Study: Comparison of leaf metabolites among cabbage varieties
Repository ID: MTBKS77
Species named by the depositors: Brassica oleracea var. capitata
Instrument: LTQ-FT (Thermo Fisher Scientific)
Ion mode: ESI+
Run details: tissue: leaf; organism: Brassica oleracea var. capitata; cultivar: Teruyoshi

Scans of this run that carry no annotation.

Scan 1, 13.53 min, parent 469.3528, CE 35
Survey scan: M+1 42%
VERY STRONG (50-100%): m/z 308.022; 451.068
STRONG (20-50%): m/z 394.170; 452.048
MEDIUM (5-20%): m/z 179.142; 251.082; 273.244; 282.022; 301.944; 340.320; 415.202; 424.131; 433.129; 436.475; 446.836
WEAK (0-5%): m/z 212.981; 368.861; 399.288; 441.501; 452.686; 454.981

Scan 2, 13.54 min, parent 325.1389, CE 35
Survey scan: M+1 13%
VERY STRONG (50-100%): m/z 146.175; 307.833
MEDIUM (5-20%): m/z 268.188; 269.277; 307.113

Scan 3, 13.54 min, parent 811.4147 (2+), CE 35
VERY STRONG (50-100%): m/z 736.658
STRONG (20-50%): m/z 679.850; 680.542; 788.220
MEDIUM (5-20%): m/z 665.864; 666.603; 722.699; 737.495; 793.198; 794.086; 801.804; 1065.479; 1066.482; 1164.606; 1165.592; 1221.683; 1222.642
WEAK (0-5%): m/z 728.284; 994.458; 1166.477

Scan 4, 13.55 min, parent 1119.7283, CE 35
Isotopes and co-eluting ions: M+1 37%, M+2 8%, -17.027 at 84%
VERY STRONG (50-100%): m/z 639.304; 1013.895
STRONG (20-50%): m/z 979.486

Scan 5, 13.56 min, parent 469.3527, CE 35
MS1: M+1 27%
VERY STRONG (50-100%): m/z 308.245; 420.945
STRONG (20-50%): m/z 307.088; 336.396; 340.197; 390.067; 431.068; 451.985
MEDIUM (5-20%): m/z 162.089; 179.082; 249.047; 268.307; 273.123; 289.071; 349.244; 371.386; 379.283; 380.926; 389.148; 405.148; 415.822; 424.660; 427.344; 433.369; 435.519; 451.047
WEAK (0-5%): m/z 154.831; 362.126; 394.394; 422.980

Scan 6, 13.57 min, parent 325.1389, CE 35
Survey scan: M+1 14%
VERY STRONG (50-100%): m/z 146.124; 307.856
STRONG (20-50%): m/z 268.174
MEDIUM (5-20%): m/z 269.243; 307.068

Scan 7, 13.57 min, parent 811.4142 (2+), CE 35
VERY STRONG (50-100%): m/z 736.307; 737.031
STRONG (20-50%): m/z 679.865; 680.488; 788.199
MEDIUM (5-20%): m/z 666.058; 722.689; 723.382; 727.766; 793.185; 794.168; 801.779; 994.363; 1065.442; 1066.498; 1164.501; 1165.539; 1166.594; 1221.596; 1222.585
WEAK (0-5%): m/z 456.194; 666.963; 737.983; 789.021; 995.372

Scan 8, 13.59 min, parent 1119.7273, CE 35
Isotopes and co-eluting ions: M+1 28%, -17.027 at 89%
VERY STRONG (50-100%): m/z 1018.649

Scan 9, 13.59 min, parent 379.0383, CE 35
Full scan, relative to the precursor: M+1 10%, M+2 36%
VERY STRONG (50-100%): m/z 311.086
STRONG (20-50%): m/z 310.012

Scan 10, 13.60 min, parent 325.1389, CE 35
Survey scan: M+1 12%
VERY STRONG (50-100%): m/z 307.864
STRONG (20-50%): m/z 268.183; 269.186
MEDIUM (5-20%): m/z 306.950

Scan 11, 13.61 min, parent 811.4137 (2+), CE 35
VERY STRONG (50-100%): m/z 736.652
STRONG (20-50%): m/z 680.139
MEDIUM (5-20%): m/z 665.813; 666.546; 681.034; 722.755; 737.531; 788.149; 789.083; 793.302; 1065.526; 1066.586; 1164.552; 1165.548; 1221.547
WEAK (0-5%): m/z 727.791; 794.163; 801.827; 1222.620

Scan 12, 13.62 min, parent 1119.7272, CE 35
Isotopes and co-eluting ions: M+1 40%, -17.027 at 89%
VERY STRONG (50-100%): m/z 651.070; 887.902

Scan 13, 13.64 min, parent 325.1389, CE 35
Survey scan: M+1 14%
VERY STRONG (50-100%): m/z 146.128; 307.849
STRONG (20-50%): m/z 268.171; 269.180
MEDIUM (5-20%): m/z 306.745

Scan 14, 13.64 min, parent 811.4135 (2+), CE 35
VERY STRONG (50-100%): m/z 736.670
STRONG (20-50%): m/z 680.188; 737.474
MEDIUM (5-20%): m/z 666.157; 680.917; 722.709; 788.185; 789.093; 793.703; 801.740; 1065.461; 1066.498; 1164.553; 1165.531; 1166.686; 1221.732; 1222.654
WEAK (0-5%): m/z 723.611; 727.963; 792.828; 994.499; 995.510; 1223.593

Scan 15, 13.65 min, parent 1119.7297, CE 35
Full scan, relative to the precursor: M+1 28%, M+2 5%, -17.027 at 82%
VERY STRONG (50-100%): m/z 862.340; 910.568
STRONG (20-50%): m/z 1040.795

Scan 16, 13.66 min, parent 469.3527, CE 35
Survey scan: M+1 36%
VERY STRONG (50-100%): m/z 307.232
STRONG (20-50%): m/z 451.043; 451.738
MEDIUM (5-20%): m/z 204.028; 223.253; 239.124; 291.313; 292.197; 297.185; 322.024; 325.117; 333.951; 337.048; 340.338; 350.080; 376.901; 379.027; 380.029; 412.799; 424.712; 426.867; 427.899; 459.931
WEAK (0-5%): m/z 165.182; 200.239; 240.080; 314.714; 341.225

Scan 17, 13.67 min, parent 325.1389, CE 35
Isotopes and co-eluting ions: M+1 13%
VERY STRONG (50-100%): m/z 146.091; 307.806
MEDIUM (5-20%): m/z 268.148; 269.234; 306.754

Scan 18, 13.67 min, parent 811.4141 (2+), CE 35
VERY STRONG (50-100%): m/z 680.117; 736.703
STRONG (20-50%): m/z 737.510; 788.219
MEDIUM (5-20%): m/z 666.152; 681.001; 722.697; 727.943; 788.953; 793.200; 794.058; 1065.465; 1066.491; 1164.547; 1165.592; 1221.591; 1222.576
WEAK (0-5%): m/z 667.065; 723.523; 801.763; 1166.681; 1223.545

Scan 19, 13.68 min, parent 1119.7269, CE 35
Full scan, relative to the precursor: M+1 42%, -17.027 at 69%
VERY STRONG (50-100%): m/z 646.312; 1099.096; 1102.014

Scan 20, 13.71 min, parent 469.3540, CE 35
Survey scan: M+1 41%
VERY STRONG (50-100%): m/z 307.215; 451.359
STRONG (20-50%): m/z 213.229; 262.237; 286.179; 289.750; 308.165; 332.884; 367.245; 379.255; 393.989; 422.763; 423.924
MEDIUM (5-20%): m/z 218.880; 227.230; 291.145; 337.284; 339.929; 342.905; 351.184; 355.200; 356.268; 392.242; 396.947; 399.329; 407.182; 443.476
WEAK (0-5%): m/z 203.230; 260.856; 338.395; 453.421

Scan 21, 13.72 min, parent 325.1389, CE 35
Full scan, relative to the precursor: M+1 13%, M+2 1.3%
VERY STRONG (50-100%): m/z 146.099; 307.758
WEAK (0-5%): m/z 268.186

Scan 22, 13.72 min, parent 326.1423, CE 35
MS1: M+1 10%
VERY STRONG (50-100%): m/z 147.186; 308.940
STRONG (20-50%): m/z 146.182; 269.231; 307.821
MEDIUM (5-20%): m/z 268.190; 270.268; 282.163
WEAK (0-5%): m/z 306.077

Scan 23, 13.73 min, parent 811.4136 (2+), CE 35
VERY STRONG (50-100%): m/z 736.724
STRONG (20-50%): m/z 680.224; 737.454
MEDIUM (5-20%): m/z 666.181; 666.865; 681.044; 722.802; 727.957; 788.303; 793.600; 801.953; 1065.432; 1066.464; 1164.500; 1165.590; 1221.604; 1222.612
WEAK (0-5%): m/z 723.579; 789.048; 1166.632; 1223.639

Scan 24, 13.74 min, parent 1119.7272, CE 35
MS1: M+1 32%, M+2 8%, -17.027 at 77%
VERY STRONG (50-100%): m/z 877.606; 990.846; 1090.641; 1092.925
STRONG (20-50%): m/z 345.185; 776.233

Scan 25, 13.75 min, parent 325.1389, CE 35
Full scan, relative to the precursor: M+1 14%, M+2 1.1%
VERY STRONG (50-100%): m/z 146.098; 307.976
STRONG (20-50%): m/z 307.176
WEAK (0-5%): m/z 268.200

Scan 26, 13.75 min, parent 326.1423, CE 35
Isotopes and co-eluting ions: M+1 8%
VERY STRONG (50-100%): m/z 146.095; 147.172; 308.966
STRONG (20-50%): m/z 269.228; 308.281
MEDIUM (5-20%): m/z 268.333; 270.282; 282.014; 307.331

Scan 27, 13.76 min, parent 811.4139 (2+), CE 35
VERY STRONG (50-100%): m/z 680.585; 736.341; 737.071
STRONG (20-50%): m/z 679.822; 788.183; 1165.556
MEDIUM (5-20%): m/z 666.182; 722.695; 723.384; 727.662; 728.422; 789.069; 793.579; 801.981; 1065.499; 1066.511; 1164.532; 1166.554; 1221.725; 1222.639
WEAK (0-5%): m/z 308.303; 794.563; 994.471; 995.611; 1223.661

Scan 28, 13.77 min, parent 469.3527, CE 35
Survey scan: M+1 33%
VERY STRONG (50-100%): m/z 307.282; 447.808; 450.955; 451.829; 454.399
STRONG (20-50%): m/z 290.056; 306.221; 423.126; 425.337; 457.872; 459.452
MEDIUM (5-20%): m/z 214.964; 228.171; 236.990; 260.259; 260.910; 281.045; 288.078; 311.931; 321.107; 321.993; 325.044; 349.043; 378.833; 428.145; 453.162
WEAK (0-5%): m/z 353.788; 365.218; 381.954; 410.248

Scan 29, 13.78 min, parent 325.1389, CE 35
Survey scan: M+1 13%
VERY STRONG (50-100%): m/z 146.117; 307.794
MEDIUM (5-20%): m/z 268.192; 269.230; 306.872

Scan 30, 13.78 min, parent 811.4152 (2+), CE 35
VERY STRONG (50-100%): m/z 736.691
STRONG (20-50%): m/z 679.839; 680.522; 737.531
MEDIUM (5-20%): m/z 666.178; 723.058; 727.844; 788.232; 789.012; 793.769; 1066.502; 1164.545; 1165.609; 1221.620; 1222.652
WEAK (0-5%): m/z 308.243; 667.017; 722.364; 728.530; 1065.439; 1166.674

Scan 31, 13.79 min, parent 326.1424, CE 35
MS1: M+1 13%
VERY STRONG (50-100%): m/z 269.231; 282.024; 308.904
STRONG (20-50%): m/z 146.144; 147.178; 268.146; 270.149; 307.854
MEDIUM (5-20%): m/z 215.080; 260.205; 280.030
WEAK (0-5%): m/z 283.985; 284.757

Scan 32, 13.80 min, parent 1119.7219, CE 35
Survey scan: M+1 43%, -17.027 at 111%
VERY STRONG (50-100%): m/z 578.388; 919.772; 1092.439

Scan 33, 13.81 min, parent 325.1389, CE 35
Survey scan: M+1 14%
VERY STRONG (50-100%): m/z 146.079; 307.876
STRONG (20-50%): m/z 268.178
MEDIUM (5-20%): m/z 269.257; 306.917

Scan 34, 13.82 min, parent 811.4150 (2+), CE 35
VERY STRONG (50-100%): m/z 736.715
STRONG (20-50%): m/z 680.210; 737.566; 788.438
MEDIUM (5-20%): m/z 666.186; 680.956; 722.798; 723.551; 727.981; 793.173; 794.142; 1065.427; 1066.599; 1164.583; 1165.557; 1222.528
WEAK (0-5%): m/z 667.070; 801.836; 995.608; 1166.562; 1221.511

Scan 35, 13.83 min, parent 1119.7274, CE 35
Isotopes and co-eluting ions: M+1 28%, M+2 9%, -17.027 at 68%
VERY STRONG (50-100%): m/z 675.473; 991.638; 1075.506
STRONG (20-50%): m/z 713.241
MEDIUM (5-20%): m/z 1038.647; 1091.438

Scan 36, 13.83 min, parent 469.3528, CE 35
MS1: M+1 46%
VERY STRONG (50-100%): m/z 307.119
STRONG (20-50%): m/z 290.179; 450.689; 459.886
MEDIUM (5-20%): m/z 215.169; 260.911; 288.988; 308.363; 349.078; 354.236; 361.262; 379.024; 412.266; 425.046; 427.018; 428.135; 447.372
WEAK (0-5%): m/z 242.265; 244.949; 368.864; 407.175; 432.928; 438.984

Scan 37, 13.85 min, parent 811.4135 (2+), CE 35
VERY STRONG (50-100%): m/z 736.684
STRONG (20-50%): m/z 679.896; 680.569
MEDIUM (5-20%): m/z 666.458; 722.715; 737.574; 788.496; 793.220; 1066.494; 1164.541; 1165.536; 1221.608; 1222.609
WEAK (0-5%): m/z 665.845; 728.277; 787.797; 794.047; 801.684; 994.363; 1065.447; 1166.544

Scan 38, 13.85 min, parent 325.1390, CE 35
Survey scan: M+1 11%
VERY STRONG (50-100%): m/z 268.204; 269.224
STRONG (20-50%): m/z 146.164; 307.794
MEDIUM (5-20%): m/z 307.007

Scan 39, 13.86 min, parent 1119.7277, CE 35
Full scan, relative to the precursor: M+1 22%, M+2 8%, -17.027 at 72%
VERY STRONG (50-100%): m/z 773.342
STRONG (20-50%): m/z 611.047

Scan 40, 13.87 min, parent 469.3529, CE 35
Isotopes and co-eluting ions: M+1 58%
VERY STRONG (50-100%): m/z 307.070
STRONG (20-50%): m/z 321.187; 335.190
MEDIUM (5-20%): m/z 163.009; 261.056; 272.902; 288.809; 314.306; 322.247; 340.178; 349.086; 353.207; 403.462; 410.141; 413.079; 423.224; 428.125; 442.160; 451.260; 453.067; 460.412
WEAK (0-5%): m/z 317.125; 350.109; 351.284; 394.259; 452.056
